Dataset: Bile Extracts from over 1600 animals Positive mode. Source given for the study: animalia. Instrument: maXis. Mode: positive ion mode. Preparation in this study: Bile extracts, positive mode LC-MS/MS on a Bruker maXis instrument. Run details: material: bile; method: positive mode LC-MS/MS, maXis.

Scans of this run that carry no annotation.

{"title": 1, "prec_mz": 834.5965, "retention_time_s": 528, "productMz": [146.9799, 164.9905, 184.0708, 185.0739, 629.5452, 630.5463, 651.5323, 652.5294, 653.5286, 654.5499, 775.5257, 776.5192, 777.5388, 834.6019], "relInt": [53, 5, 100, 5, 9, 5, 24, 13, 8, 5, 14, 7, 8, 17]}

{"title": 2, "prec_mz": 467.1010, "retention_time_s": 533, "productMz": [158.0665, 182.0923, 204.1487, 260.1971, 295.1689, 465.2102, 467.0996], "relInt": [5, 4, 4, 4, 3, 4, 100]}

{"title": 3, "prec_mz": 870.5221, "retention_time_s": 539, "productMz": [146.9790, 184.0729, 597.4922, 619.4695, 620.4653, 621.4880, 743.4642, 744.4659, 745.4573, 751.5283, 802.5389, 803.5344, 804.5439, 810.6048], "relInt": [81, 53, 19, 100, 34, 17, 73, 29, 12, 13, 98, 57, 18, 35]}

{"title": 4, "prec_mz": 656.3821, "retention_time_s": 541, "productMz": [246.1827, 247.1886, 380.1305, 422.2249, 423.2244, 424.2164, 432.2076, 433.2066, 434.2029, 450.2165, 451.2220, 452.2141, 453.2211, 656.3843], "relInt": [26, 5, 5, 19, 10, 6, 14, 5, 5, 100, 28, 30, 8, 16]}

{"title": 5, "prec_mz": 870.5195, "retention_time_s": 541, "productMz": [146.9787, 184.0727, 597.4858, 619.4684, 620.4695, 743.4528, 744.4646, 752.5154, 802.4638, 802.5294, 803.5369, 804.5496, 810.5781, 811.6016], "relInt": [51, 46, 15, 93, 44, 54, 31, 13, 26, 100, 55, 16, 20, 18]}

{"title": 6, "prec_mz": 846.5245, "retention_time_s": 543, "productMz": [146.9803, 184.0726, 573.4671, 574.4953, 595.4674, 596.4739, 719.4571, 720.4636, 721.4648, 778.4594, 778.5316, 779.5231, 780.5557, 844.1552], "relInt": [97, 69, 16, 16, 54, 35, 72, 35, 15, 22, 100, 44, 13, 12]}

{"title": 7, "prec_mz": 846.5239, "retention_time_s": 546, "productMz": [146.9795, 184.0719, 573.4779, 574.4855, 595.4674, 596.4719, 597.4774, 719.4625, 720.4610, 721.4689, 778.4365, 778.5317, 779.5330, 780.5475], "relInt": [94, 43, 20, 9, 75, 30, 10, 61, 26, 8, 14, 100, 43, 18]}

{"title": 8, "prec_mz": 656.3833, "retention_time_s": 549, "productMz": [246.1832, 247.1886, 450.2169, 451.2217, 452.2177, 453.2191, 454.2300], "relInt": [13, 2, 100, 30, 39, 9, 2]}

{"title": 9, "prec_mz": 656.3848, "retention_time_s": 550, "productMz": [246.1834, 450.2164, 451.2211, 452.2155, 453.2200], "relInt": [14, 100, 31, 31, 8]}

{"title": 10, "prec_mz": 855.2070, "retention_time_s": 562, "productMz": [146.9806, 184.0720, 299.0646, 300.0547, 355.0609, 356.0710, 357.0723, 601.5203, 671.4854, 672.5137, 725.4987, 784.5735, 785.5680, 855.2067], "relInt": [6, 4, 2, 2, 2, 2, 3, 2, 2, 2, 2, 4, 2, 100]}

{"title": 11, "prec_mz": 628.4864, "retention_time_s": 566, "productMz": [269.1522, 450.2124, 560.4998, 561.5008, 562.5038, 625.5125, 626.5096], "relInt": [4, 3, 100, 48, 10, 2, 3]}

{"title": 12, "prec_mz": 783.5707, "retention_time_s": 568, "productMz": [146.9796, 184.0715, 185.0752, 596.4727, 597.4743, 601.5160, 720.4609, 721.4653, 725.5073, 779.5377, 780.5396, 781.5471, 783.5677], "relInt": [12, 100, 7, 7, 4, 3, 6, 5, 4, 12, 13, 4, 7]}

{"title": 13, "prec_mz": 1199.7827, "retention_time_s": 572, "productMz": [146.9835, 184.0737, 719.4806, 745.4760, 778.5399, 779.5420, 804.5493, 805.5522, 810.5914, 810.6174, 811.5983, 828.5620, 829.5538, 1199.7794], "relInt": [17, 36, 10, 10, 58, 31, 26, 14, 28, 27, 16, 12, 11, 100]}

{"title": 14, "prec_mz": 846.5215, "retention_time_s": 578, "productMz": [146.9798, 184.0730, 573.4893, 574.4816, 595.4655, 596.4782, 597.4582, 719.4601, 720.4646, 721.4700, 778.4196, 778.5355, 779.5415, 780.5361], "relInt": [72, 24, 20, 9, 65, 27, 7, 64, 30, 12, 7, 100, 47, 15]}

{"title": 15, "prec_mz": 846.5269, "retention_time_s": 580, "productMz": [146.9804, 184.0686, 573.4875, 574.4899, 595.4667, 596.4731, 597.4479, 597.4888, 719.4669, 720.4668, 721.4731, 778.5390, 779.5484, 780.5450], "relInt": [87, 14, 16, 8, 56, 21, 5, 7, 62, 26, 5, 100, 47, 16]}

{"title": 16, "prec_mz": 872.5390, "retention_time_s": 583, "productMz": [146.9796, 147.9798, 184.0730, 599.5010, 600.5061, 621.4885, 622.4866, 745.4732, 746.3931, 746.4817, 804.4527, 804.5457, 805.5534, 806.5377], "relInt": [74, 14, 37, 21, 10, 92, 41, 52, 9, 40, 17, 100, 47, 12]}

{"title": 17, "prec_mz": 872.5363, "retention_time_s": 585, "productMz": [146.9796, 184.0752, 313.2704, 599.4917, 621.4818, 622.4944, 623.4760, 745.4769, 746.4803, 747.4647, 804.4456, 804.5506, 805.5525, 806.5610], "relInt": [71, 36, 9, 19, 85, 39, 18, 77, 32, 8, 15, 100, 58, 14]}

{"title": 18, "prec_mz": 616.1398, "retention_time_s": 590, "productMz": [167.0464, 239.0940, 240.0895, 241.0900, 242.1002, 285.0066, 287.0067, 301.0578, 302.0566, 355.0540, 356.0699, 357.0594, 358.0691, 616.1418], "relInt": [10, 14, 7, 10, 7, 6, 10, 14, 7, 6, 6, 17, 10, 100]}

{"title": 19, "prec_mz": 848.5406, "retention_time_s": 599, "productMz": [146.9807, 184.0735, 575.4991, 576.5092, 595.4678, 597.4387, 597.4837, 598.4755, 721.4761, 722.4776, 778.5388, 780.5529, 781.4785, 781.5554], "relInt": [96, 9, 26, 11, 12, 18, 46, 13, 54, 18, 16, 100, 9, 38]}

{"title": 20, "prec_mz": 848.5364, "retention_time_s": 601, "productMz": [146.9809, 184.0727, 575.5038, 576.5040, 595.4680, 597.4799, 598.4817, 721.4748, 722.4779, 778.5433, 779.5391, 780.5483, 781.5563, 782.5555], "relInt": [95, 11, 29, 12, 11, 46, 30, 62, 25, 18, 12, 100, 60, 12]}

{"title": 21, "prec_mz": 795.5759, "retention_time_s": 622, "productMz": [146.9812, 184.0722, 185.0745, 597.4848, 609.4716, 610.4966, 721.4767, 733.4722, 751.5242, 780.4464, 780.5454, 781.5490, 792.5391, 793.5541], "relInt": [45, 100, 14, 12, 10, 6, 15, 10, 7, 7, 31, 16, 19, 13]}

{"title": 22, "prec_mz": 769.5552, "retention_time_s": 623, "productMz": [146.9791, 184.0714, 185.0732, 583.4620, 584.4716, 597.4813, 598.4915, 707.4586, 708.4606, 721.4706, 758.5669, 759.5681, 766.5333, 767.5430], "relInt": [11, 100, 5, 5, 2, 5, 3, 5, 3, 6, 10, 5, 7, 5]}

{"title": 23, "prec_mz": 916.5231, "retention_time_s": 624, "productMz": [146.9493, 146.9789, 184.0768, 452.2133, 575.4971, 597.4828, 598.4891, 721.4683, 722.4050, 722.4661, 779.5165, 780.5505, 781.5541, 782.5563], "relInt": [7, 48, 7, 5, 10, 34, 13, 38, 8, 12, 5, 100, 34, 10]}

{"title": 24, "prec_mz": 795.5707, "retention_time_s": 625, "productMz": [146.9783, 184.0707, 185.0769, 597.4880, 598.4913, 609.4780, 610.4852, 721.4749, 733.4741, 737.4626, 780.5485, 781.5554, 792.5515, 793.5522], "relInt": [30, 100, 7, 13, 8, 16, 9, 16, 11, 7, 30, 11, 27, 17]}

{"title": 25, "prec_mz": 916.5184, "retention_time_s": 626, "productMz": [146.9802, 450.2107, 575.4909, 576.5071, 597.4833, 598.4764, 721.3964, 721.4665, 722.4014, 722.4774, 780.4195, 780.5484, 781.5558, 782.5518], "relInt": [90, 10, 20, 17, 70, 19, 15, 51, 9, 31, 17, 100, 71, 14]}

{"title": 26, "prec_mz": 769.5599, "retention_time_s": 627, "productMz": [146.9806, 184.0723, 185.0747, 583.4666, 584.4726, 597.4915, 707.4630, 708.4625, 721.4838, 722.4839, 758.5715, 759.5742, 766.5309, 767.5374], "relInt": [15, 100, 7, 4, 3, 6, 5, 3, 7, 4, 12, 4, 8, 5]}

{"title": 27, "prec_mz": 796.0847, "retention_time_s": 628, "productMz": [146.9801, 184.0732, 185.0761, 575.5006, 597.4876, 598.5005, 609.4924, 610.4870, 627.5477, 721.4839, 737.4471, 751.5212, 780.5446, 781.5628], "relInt": [56, 100, 10, 7, 10, 7, 6, 6, 8, 11, 5, 11, 13, 5]}

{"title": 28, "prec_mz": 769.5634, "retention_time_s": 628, "productMz": [146.9808, 184.0723, 185.0763, 583.4728, 597.4918, 598.4881, 707.4688, 708.4731, 721.4802, 722.4961, 758.5763, 759.5686, 766.5442, 767.5474], "relInt": [13, 100, 5, 4, 5, 3, 5, 3, 6, 3, 9, 4, 7, 5]}

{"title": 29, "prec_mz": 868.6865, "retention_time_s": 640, "productMz": [146.9829, 184.0468, 184.0711, 185.0691, 298.1597, 345.1365, 597.5001, 599.4843, 621.4760, 743.4346, 745.4691, 780.5566, 804.4903, 868.6906], "relInt": [14, 9, 9, 7, 8, 4, 7, 5, 6, 6, 6, 4, 4, 100]}

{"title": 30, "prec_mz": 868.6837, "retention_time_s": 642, "productMz": [146.9819, 184.0717, 298.1676, 465.1704, 597.4872, 605.5834, 621.3911, 621.4920, 627.5224, 745.4882, 781.5526, 804.4643, 804.5541, 868.6879], "relInt": [16, 19, 7, 4, 8, 4, 4, 8, 6, 4, 4, 5, 6, 100]}

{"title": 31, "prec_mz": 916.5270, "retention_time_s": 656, "productMz": [146.9803, 184.0755, 575.5023, 576.5030, 597.4813, 598.4591, 598.5015, 721.4813, 722.4830, 780.5546, 781.4628, 781.5530, 782.5466, 851.6909], "relInt": [83, 12, 21, 11, 34, 15, 22, 54, 28, 100, 12, 53, 9, 9]}

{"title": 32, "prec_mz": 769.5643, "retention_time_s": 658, "productMz": [146.9808, 184.0730, 185.0774, 583.4731, 584.4684, 597.4899, 707.4752, 708.4704, 721.4821, 722.4861, 758.5729, 759.5619, 766.5399, 767.5389], "relInt": [13, 100, 6, 4, 3, 4, 3, 3, 8, 3, 9, 6, 9, 6]}

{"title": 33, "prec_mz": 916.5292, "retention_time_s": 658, "productMz": [146.9794, 184.0676, 575.4882, 576.5195, 597.4868, 598.4912, 721.4772, 722.4877, 780.5508, 781.4631, 781.5472, 782.5605, 783.5676, 850.6465], "relInt": [38, 8, 11, 8, 46, 13, 38, 15, 100, 9, 30, 11, 6, 9]}

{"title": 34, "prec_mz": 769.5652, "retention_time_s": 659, "productMz": [146.9810, 184.0727, 185.0764, 583.4677, 584.4721, 597.4893, 707.4661, 708.4729, 721.4767, 722.4872, 758.5743, 759.5764, 766.5335, 767.5446], "relInt": [12, 100, 6, 4, 2, 7, 5, 3, 7, 3, 11, 5, 6, 5]}

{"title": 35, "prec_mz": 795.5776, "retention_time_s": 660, "productMz": [146.9826, 184.0720, 185.0721, 597.4783, 627.5407, 721.4868, 733.4882, 751.5071, 752.5497, 780.4767, 780.5566, 781.5610, 792.5416, 793.5433], "relInt": [61, 100, 8, 17, 14, 16, 11, 13, 9, 7, 33, 20, 12, 13]}

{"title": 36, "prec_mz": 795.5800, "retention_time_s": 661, "productMz": [146.9812, 184.0703, 185.0735, 597.4829, 598.4697, 609.4949, 627.5205, 721.4808, 722.4940, 751.5275, 780.5504, 781.5551, 792.5452, 793.5724], "relInt": [78, 100, 18, 18, 13, 14, 14, 31, 16, 12, 62, 23, 17, 14]}

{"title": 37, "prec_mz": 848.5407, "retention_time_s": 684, "productMz": [146.9802, 164.9916, 575.5063, 576.5047, 597.4868, 598.4874, 721.4803, 722.4849, 723.4838, 778.5376, 780.4116, 780.5528, 781.5562, 782.5566], "relInt": [86, 8, 23, 7, 49, 25, 56, 23, 9, 5, 7, 100, 48, 15]}

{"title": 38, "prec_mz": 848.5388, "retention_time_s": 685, "productMz": [146.9796, 164.9923, 575.5007, 576.5015, 597.4831, 598.4843, 599.4810, 721.4807, 722.4042, 722.4824, 723.4892, 780.5497, 781.5572, 782.5455], "relInt": [82, 5, 20, 7, 44, 21, 6, 57, 4, 24, 9, 100, 40, 11]}

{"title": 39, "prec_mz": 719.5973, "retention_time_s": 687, "productMz": [184.0718, 239.2280, 351.2499, 352.2040, 352.2529, 575.5093, 576.5100, 577.4677, 577.5063, 719.5950], "relInt": [100, 2, 66, 2, 11, 10, 8, 4, 3, 30]}

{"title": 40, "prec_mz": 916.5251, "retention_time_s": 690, "productMz": [146.9805, 164.9906, 184.0728, 575.4426, 575.4963, 576.5043, 597.4810, 598.4833, 721.4760, 722.4644, 780.4576, 780.5516, 781.5583, 782.5633], "relInt": [55, 7, 8, 9, 14, 8, 35, 23, 48, 13, 14, 100, 59, 12]}

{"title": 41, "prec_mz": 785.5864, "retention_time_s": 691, "productMz": [146.9796, 184.0713, 185.0743, 576.5043, 577.5092, 597.4816, 598.4833, 599.4882, 722.4785, 723.4792, 725.4976, 781.5505, 782.5560, 783.5598], "relInt": [29, 100, 5, 7, 4, 4, 12, 8, 7, 5, 2, 7, 7, 3]}

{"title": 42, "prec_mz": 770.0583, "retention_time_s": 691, "productMz": [146.9801, 184.0714, 185.0750, 575.5020, 583.4697, 584.4688, 597.4852, 707.4708, 721.4765, 722.4887, 758.5684, 759.5714, 766.5377, 767.5379], "relInt": [17, 100, 7, 2, 4, 2, 6, 4, 6, 3, 10, 6, 5, 4]}

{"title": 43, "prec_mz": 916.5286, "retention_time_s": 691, "productMz": [146.9792, 164.9894, 575.4985, 576.4650, 597.4827, 598.4709, 721.4222, 721.4794, 722.4517, 778.5062, 780.5516, 781.4345, 781.5566, 782.5405], "relInt": [63, 6, 18, 7, 44, 20, 18, 41, 21, 6, 100, 10, 40, 9]}

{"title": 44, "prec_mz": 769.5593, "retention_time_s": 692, "productMz": [146.9810, 184.0720, 185.0758, 575.5044, 583.4616, 597.4803, 598.4918, 707.4634, 721.4839, 722.4784, 758.5708, 759.5772, 766.5327, 767.5381], "relInt": [10, 100, 8, 2, 4, 8, 3, 4, 7, 3, 11, 4, 6, 4]}

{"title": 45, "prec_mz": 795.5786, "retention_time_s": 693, "productMz": [146.9795, 184.0716, 185.0776, 597.4930, 598.4826, 609.4802, 721.4814, 722.4896, 751.5112, 780.5581, 781.4912, 781.5482, 792.5537, 793.5600], "relInt": [56, 100, 11, 22, 18, 17, 33, 12, 16, 63, 19, 32, 28, 20]}

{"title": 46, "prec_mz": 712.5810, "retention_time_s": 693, "productMz": [123.0943, 146.9796, 184.0663, 239.2394, 300.2963, 575.4207, 575.4556, 575.4926, 644.4547, 644.5974, 645.4667, 645.5876, 646.5942, 709.6121], "relInt": [3, 5, 14, 4, 4, 4, 6, 10, 4, 100, 5, 36, 15, 5]}

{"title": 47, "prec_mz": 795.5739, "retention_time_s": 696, "productMz": [146.9784, 184.0716, 597.4840, 609.4644, 627.5427, 721.4709, 722.4713, 733.4589, 751.5286, 780.5402, 781.5540, 782.5461, 792.5481, 793.5421], "relInt": [52, 100, 27, 8, 13, 18, 11, 9, 13, 49, 20, 8, 11, 12]}

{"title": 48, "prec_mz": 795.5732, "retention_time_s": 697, "productMz": [146.9772, 184.0715, 597.4860, 609.4857, 610.4899, 627.5212, 628.5389, 721.4746, 734.4695, 751.5050, 780.5443, 781.5475, 782.5500, 792.5593], "relInt": [60, 100, 24, 12, 11, 16, 12, 26, 11, 16, 58, 24, 11, 15]}

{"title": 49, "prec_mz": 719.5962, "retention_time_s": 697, "productMz": [125.0008, 184.0726, 185.0717, 239.2408, 351.1504, 351.2507, 352.2577, 575.4754, 575.5016, 576.4588, 576.5096, 577.5097, 717.6060, 719.5917], "relInt": [4, 100, 8, 4, 3, 40, 14, 6, 6, 6, 6, 3, 3, 27]}

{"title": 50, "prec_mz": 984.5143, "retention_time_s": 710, "productMz": [146.9799, 465.2282, 575.4482, 575.4995, 597.4865, 598.4779, 721.4679, 722.4297, 722.4843, 778.5309, 780.4023, 780.5488, 781.5471, 782.5471], "relInt": [47, 7, 7, 9, 20, 16, 35, 12, 15, 7, 16, 100, 47, 17]}

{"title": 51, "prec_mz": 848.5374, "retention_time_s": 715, "productMz": [146.9800, 575.4980, 576.5073, 597.4844, 598.4858, 599.4874, 721.4784, 722.3971, 722.4789, 723.4745, 778.5426, 780.5486, 781.5519, 782.5593], "relInt": [65, 20, 8, 48, 21, 6, 59, 5, 22, 6, 5, 100, 47, 16]}

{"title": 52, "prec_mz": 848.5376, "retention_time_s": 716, "productMz": [146.9795, 164.9915, 465.2314, 575.4996, 576.5013, 597.4852, 598.4910, 599.4952, 721.4764, 722.4753, 723.4860, 780.5487, 781.5527, 782.5566], "relInt": [81, 5, 5, 23, 10, 65, 27, 6, 52, 23, 7, 100, 45, 15]}

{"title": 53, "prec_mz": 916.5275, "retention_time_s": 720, "productMz": [146.9808, 575.4990, 576.5117, 597.4824, 598.4816, 721.4806, 722.4368, 722.4880, 723.4818, 780.5492, 781.4551, 781.5569, 782.5040, 782.5562], "relInt": [55, 17, 8, 65, 24, 61, 8, 26, 9, 100, 9, 57, 8, 17]}

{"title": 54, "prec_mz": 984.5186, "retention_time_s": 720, "productMz": [146.9805, 575.5170, 597.3372, 597.4844, 598.4804, 721.4262, 721.4795, 722.4894, 780.3610, 780.4091, 780.5485, 781.5559, 782.4742, 782.5806], "relInt": [30, 9, 6, 20, 11, 12, 39, 24, 6, 8, 100, 48, 10, 14]}

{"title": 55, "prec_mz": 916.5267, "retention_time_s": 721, "productMz": [146.9798, 575.5055, 576.5117, 597.4875, 598.4920, 721.4686, 722.4830, 723.4916, 778.5424, 780.3828, 780.5521, 781.5502, 782.5569, 783.5677], "relInt": [44, 15, 5, 41, 23, 41, 24, 4, 5, 6, 100, 39, 17, 6]}

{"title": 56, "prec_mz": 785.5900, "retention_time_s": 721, "productMz": [146.9798, 184.0714, 185.0752, 576.5045, 577.5096, 597.4801, 598.4865, 599.4884, 601.5157, 722.4774, 723.4825, 781.5552, 782.5596, 783.5592], "relInt": [33, 100, 5, 7, 4, 4, 13, 9, 2, 7, 6, 8, 7, 3]}

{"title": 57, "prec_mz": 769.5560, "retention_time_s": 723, "productMz": [146.9793, 184.0711, 185.0749, 575.4986, 583.4680, 597.4847, 707.4553, 721.4790, 722.4786, 758.5667, 759.5708, 766.5305, 767.5289], "relInt": [13, 100, 7, 3, 3, 8, 3, 9, 3, 11, 6, 7, 4]}

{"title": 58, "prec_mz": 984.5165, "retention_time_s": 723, "productMz": [146.9788, 147.9878, 575.5099, 597.4658, 598.4744, 599.4899, 721.4739, 722.4760, 778.5284, 780.4548, 780.5432, 781.5533, 782.5643, 783.5920], "relInt": [45, 10, 8, 24, 11, 8, 27, 11, 11, 13, 100, 43, 30, 9]}

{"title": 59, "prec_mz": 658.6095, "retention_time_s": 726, "productMz": [640.5851, 658.6081], "relInt": [2, 100]}

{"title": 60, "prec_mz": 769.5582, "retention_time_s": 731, "productMz": [146.9794, 184.0709, 185.0753, 575.4993, 583.4681, 597.4798, 625.5161, 721.4747, 722.4785, 758.5668, 759.5687, 760.5720, 766.5295, 767.5390], "relInt": [12, 100, 5, 3, 3, 10, 4, 12, 5, 19, 10, 3, 5, 4]}

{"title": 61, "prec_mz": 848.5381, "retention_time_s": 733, "productMz": [146.9803, 164.9916, 575.5028, 576.5043, 597.4830, 598.4875, 599.4864, 721.4765, 722.4778, 723.4816, 778.5334, 780.5496, 781.5526, 782.5562], "relInt": [41, 2, 14, 5, 39, 16, 4, 47, 20, 5, 3, 100, 45, 12]}

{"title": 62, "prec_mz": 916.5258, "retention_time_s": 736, "productMz": [146.9805, 226.9511, 465.2317, 575.5013, 576.5100, 597.4833, 598.4854, 721.4769, 722.4778, 723.4866, 778.5341, 780.5491, 781.5495, 782.5566], "relInt": [37, 4, 4, 15, 5, 38, 15, 49, 19, 5, 5, 100, 40, 12]}

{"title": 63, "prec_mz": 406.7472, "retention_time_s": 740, "productMz": [124.9975, 163.0143, 181.0259, 184.0720, 189.0022, 191.0011, 331.1267, 333.1467, 334.1623, 335.1664, 336.1657, 337.1645, 351.1635, 353.1766], "relInt": [18, 44, 10, 34, 15, 9, 10, 25, 16, 100, 20, 11, 13, 17]}

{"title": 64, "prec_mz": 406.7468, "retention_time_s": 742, "productMz": [124.9967, 163.0150, 181.0252, 184.0723, 189.0029, 191.0007, 203.0212, 333.1517, 334.1647, 335.1646, 336.1694, 337.1659, 351.1582, 353.1732], "relInt": [18, 49, 15, 38, 17, 9, 10, 29, 16, 100, 20, 12, 20, 17]}

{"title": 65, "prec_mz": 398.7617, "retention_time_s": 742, "productMz": [124.9975, 163.0155, 184.0710, 216.9734, 319.1916, 320.1949, 331.2125, 335.1884, 337.0923, 337.2027, 338.2058, 339.2137, 355.2138, 360.2135], "relInt": [3, 12, 8, 3, 17, 5, 13, 5, 3, 100, 19, 6, 15, 3]}

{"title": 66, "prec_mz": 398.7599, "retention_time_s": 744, "productMz": [124.9975, 163.0140, 181.0238, 184.0719, 216.9780, 313.2032, 317.1730, 319.1919, 331.2120, 335.1827, 337.2025, 338.2057, 339.2144, 355.2132], "relInt": [6, 12, 5, 8, 3, 4, 3, 18, 11, 3, 100, 19, 4, 13]}

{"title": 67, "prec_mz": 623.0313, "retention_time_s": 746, "productMz": [289.9454, 331.9450, 351.9619, 393.9670, 413.9730, 415.9689, 455.9911, 457.9812, 475.9912, 477.9858, 540.0053, 541.0145, 558.0161, 623.0333], "relInt": [7, 13, 6, 28, 12, 18, 24, 7, 20, 45, 87, 15, 30, 100]}

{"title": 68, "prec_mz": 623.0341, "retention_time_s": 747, "productMz": [289.9452, 331.9544, 351.9584, 373.9623, 393.9702, 413.9767, 415.9698, 455.9878, 475.9948, 477.9887, 540.0062, 541.0010, 558.0151, 623.0328], "relInt": [7, 14, 8, 7, 23, 14, 14, 22, 25, 47, 100, 10, 31, 85]}

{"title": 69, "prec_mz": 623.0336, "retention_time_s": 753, "productMz": [289.9407, 331.9513, 351.9584, 393.9701, 413.9783, 415.9711, 455.9851, 457.9849, 475.9917, 477.9897, 540.0067, 541.0109, 558.0185, 623.0339], "relInt": [8, 13, 8, 25, 15, 12, 21, 7, 24, 38, 94, 11, 35, 100]}

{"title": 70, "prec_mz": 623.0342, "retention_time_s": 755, "productMz": [289.9455, 331.9503, 351.9591, 353.9564, 393.9712, 413.9734, 415.9713, 455.9851, 475.9938, 477.9897, 540.0060, 541.0110, 558.0174, 623.0329], "relInt": [8, 12, 10, 7, 22, 13, 16, 20, 25, 37, 100, 11, 31, 84]}

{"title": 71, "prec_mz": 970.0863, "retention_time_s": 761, "productMz": [348.9715, 349.0583, 349.2679, 350.0603, 367.0300, 367.0756, 368.0749, 622.0235, 643.9976, 645.0163, 682.2233, 701.7666, 922.0193], "relInt": [8, 100, 7, 34, 5, 6, 5, 7, 34, 10, 6, 6, 8]}

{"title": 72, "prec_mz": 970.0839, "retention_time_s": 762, "productMz": [146.9706, 301.1441, 310.8534, 349.0584, 350.0627, 351.0663, 354.2639, 545.5672, 587.0231, 622.0322, 643.9334, 644.0005, 766.5955], "relInt": [4, 10, 4, 100, 24, 5, 4, 4, 4, 7, 8, 20, 5]}

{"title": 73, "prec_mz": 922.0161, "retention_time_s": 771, "productMz": [301.1403, 302.1430, 303.1340, 319.1568, 349.0603, 644.0165, 922.0137], "relInt": [100, 21, 2, 3, 2, 10, 66]}

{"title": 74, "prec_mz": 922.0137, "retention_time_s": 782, "productMz": [233.1745, 301.1413, 302.1418, 303.1472, 319.1084, 391.9105, 622.0392, 643.9898, 644.0160, 789.9876, 922.0137], "relInt": [2, 67, 10, 3, 2, 1, 2, 4, 5, 3, 100]}

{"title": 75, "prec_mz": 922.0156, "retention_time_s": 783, "productMz": [134.9998, 196.0765, 301.0669, 301.1386, 302.1429, 303.1492, 349.0624, 441.9138, 612.0117, 622.0424, 644.0283, 789.9783, 790.0099, 922.0194], "relInt": [2, 1, 3, 57, 17, 2, 2, 2, 2, 1, 2, 3, 3, 100]}

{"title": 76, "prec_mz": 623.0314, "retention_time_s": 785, "productMz": [289.9385, 291.9362, 331.9523, 351.9589, 393.9694, 413.9773, 415.9704, 455.9881, 475.9931, 477.9900, 540.0060, 541.0106, 558.0146, 623.0308], "relInt": [6, 6, 10, 7, 24, 15, 15, 22, 23, 39, 100, 11, 34, 91]}

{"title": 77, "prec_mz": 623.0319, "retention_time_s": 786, "productMz": [289.9439, 331.9532, 351.9577, 393.9679, 413.9767, 415.9720, 455.9874, 457.9830, 475.9925, 477.9913, 540.0053, 541.0090, 558.0174, 623.0311], "relInt": [8, 13, 10, 25, 17, 16, 20, 7, 25, 41, 100, 13, 35, 93]}

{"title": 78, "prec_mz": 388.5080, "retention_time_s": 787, "productMz": [137.0188, 149.0129, 181.0417, 229.1029, 233.0334, 251.0480, 289.9675, 320.9481, 327.0027, 327.0744, 328.0751, 331.2151, 334.8334, 357.0533], "relInt": [5, 6, 5, 5, 8, 6, 5, 5, 10, 100, 32, 6, 5, 5]}

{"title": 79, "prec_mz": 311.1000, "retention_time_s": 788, "productMz": [149.0272, 173.1339, 208.8586, 210.9203, 234.9308, 240.0328, 259.0779, 264.0432, 265.8169, 278.9818, 279.0022, 279.0748, 280.0742, 311.1012], "relInt": [11, 5, 5, 5, 4, 6, 5, 7, 5, 5, 5, 100, 19, 13]}

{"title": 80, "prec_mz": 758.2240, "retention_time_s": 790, "productMz": [167.0543, 184.0729, 225.0383, 239.0912, 281.0536, 299.0603, 300.0573, 355.0430, 359.0223, 415.0382, 429.0697, 429.0951, 503.0914, 504.0921], "relInt": [38, 90, 29, 19, 13, 100, 21, 12, 38, 19, 15, 22, 25, 13]}

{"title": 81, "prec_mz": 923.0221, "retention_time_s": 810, "productMz": [301.0413, 301.0764, 301.1384, 302.1515, 342.1843, 643.9468, 644.0052, 923.0151], "relInt": [7, 7, 100, 16, 3, 4, 11, 56]}

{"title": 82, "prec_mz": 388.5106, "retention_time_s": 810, "productMz": [135.1048, 149.0227, 152.9738, 153.0691, 228.0939, 233.0053, 233.0349, 251.0478, 283.0568, 294.9150, 327.0732, 328.0868, 329.0808, 349.0356], "relInt": [7, 13, 6, 24, 10, 8, 28, 12, 7, 7, 100, 39, 8, 6]}

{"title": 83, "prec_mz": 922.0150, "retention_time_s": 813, "productMz": [301.0996, 301.1402, 302.1449, 319.1545, 449.6651, 644.0110, 677.9800, 789.9990, 822.2825, 922.0139], "relInt": [5, 29, 5, 1, 1, 4, 3, 2, 1, 100]}

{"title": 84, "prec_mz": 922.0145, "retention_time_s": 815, "productMz": [301.0667, 301.1375, 302.1437, 549.9877, 565.9603, 622.0323, 643.9981, 677.9521, 789.9448, 922.0122], "relInt": [2, 31, 6, 1, 2, 1, 2, 2, 2, 100]}

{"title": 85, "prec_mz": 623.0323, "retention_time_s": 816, "productMz": [289.9419, 331.9519, 351.9584, 393.9703, 413.9760, 415.9747, 455.9869, 457.9833, 475.9956, 477.9890, 540.0063, 541.0119, 558.0184, 623.0318], "relInt": [8, 13, 9, 23, 15, 14, 21, 6, 27, 39, 100, 14, 34, 87]}

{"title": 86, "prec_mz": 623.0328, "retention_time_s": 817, "productMz": [289.9427, 331.9516, 351.9603, 393.9706, 413.9761, 415.9704, 455.9863, 457.9807, 475.9945, 477.9879, 540.0064, 541.0108, 558.0167, 623.0311], "relInt": [7, 10, 7, 22, 16, 13, 23, 6, 21, 36, 100, 11, 33, 92]}

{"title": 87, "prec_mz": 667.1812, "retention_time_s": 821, "productMz": [167.0512, 225.0361, 286.0171, 299.0615, 327.0727, 355.0887, 358.9903, 359.0286, 360.0313, 361.0287, 540.0045, 621.8922, 622.0242, 623.0388], "relInt": [19, 10, 8, 11, 30, 10, 9, 13, 10, 11, 15, 7, 100, 34]}

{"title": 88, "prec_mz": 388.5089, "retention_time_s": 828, "productMz": [107.0857, 149.0197, 152.0594, 153.0717, 204.9820, 215.0277, 229.0972, 233.0336, 234.0430, 251.0430, 252.9010, 327.0241, 327.0770, 328.0831], "relInt": [4, 10, 14, 15, 6, 8, 5, 16, 8, 14, 5, 9, 100, 21]}

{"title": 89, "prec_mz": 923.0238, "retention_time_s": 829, "productMz": [134.9878, 250.8937, 301.0794, 301.1414, 302.1415, 304.2578, 545.9728, 565.9498, 578.7621, 677.9585, 678.9468, 789.9570, 790.0069, 923.0159], "relInt": [4, 4, 8, 100, 18, 4, 4, 6, 4, 7, 4, 6, 10, 63]}

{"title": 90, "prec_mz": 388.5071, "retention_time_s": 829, "productMz": [116.9361, 149.0248, 153.0696, 154.0814, 195.0083, 229.0876, 232.9696, 233.0363, 234.0341, 251.0345, 301.1393, 327.0793, 328.0816, 349.0342], "relInt": [6, 24, 17, 7, 6, 5, 5, 34, 5, 11, 6, 100, 31, 6]}

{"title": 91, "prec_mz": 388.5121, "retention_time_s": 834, "productMz": [97.0658, 149.0204, 149.0584, 152.0572, 175.0202, 224.0627, 232.9811, 233.0316, 251.0528, 323.0925, 326.9608, 327.0760, 328.0808, 329.0610], "relInt": [4, 10, 5, 4, 4, 4, 4, 7, 4, 4, 6, 100, 24, 4]}
